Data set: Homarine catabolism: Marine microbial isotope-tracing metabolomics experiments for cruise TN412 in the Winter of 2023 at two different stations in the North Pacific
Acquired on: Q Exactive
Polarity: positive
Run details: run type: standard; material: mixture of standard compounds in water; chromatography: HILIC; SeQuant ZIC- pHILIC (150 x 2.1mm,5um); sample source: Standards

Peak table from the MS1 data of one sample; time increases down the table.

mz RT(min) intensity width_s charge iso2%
352.072 5.92 2.5e4 30 - -
590.011 5.93 5.3e4 15 - -
357.099 5.93 3.6e4 10 - -
213.992 5.93 2.8e4 6 - -
401.004 5.95 1.5e5 18 - -
112.421 5.95 3.9e4 11 - -
103.087 5.97 1.7e5 4 - -
105.074 5.97 8.3e4 27 - -
163.061 5.97 5.4e4 14 - -
479.192 5.97 3.1e4 14 - -
144.066 5.98 1.9e5 39 - -
233.978 5.98 4.0e4 27 - -
386.067 5.98 3.2e4 30 - -
68.050 5.98 2.7e4 6 - -
354.051 6.00 1.8e5 44 - -
112.087 6.00 1.0e5 4 - -
335.158 6.00 3.9e4 30 - -
244.111 6.00 3.2e4 9 - -
343.296 6.01 5.8e4 45 - -
226.180 6.01 4.0e4 30 - -
153.139 6.01 3.4e4 60 - -
140.082 6.03 2.2e5 4 - -
137.082 6.03 1.6e5 4 - -
75.056 6.03 1.6e5 149 - -
87.056 6.03 1.4e5 4 - -
128.082 6.03 1.4e5 4 - -
102.067 6.03 1.3e5 5 - -
151.098 6.03 1.1e5 7 - -
166.098 6.03 9.7e4 17 - -
154.097 6.03 9.3e4 5 - -
114.066 6.03 7.5e4 5 - -
127.087 6.03 7.3e4 20 - -
152.082 6.03 7.0e4 5 - -
87.092 6.03 5.8e4 8 - -
99.092 6.03 5.2e4 4 - -
111.067 6.03 5.1e4 12 - -
195.088 6.03 4.5e4 7 - -
384.358 6.03 4.3e4 13 - -
129.066 6.03 3.8e4 13 - -
141.102 6.03 3.8e4 19 - -
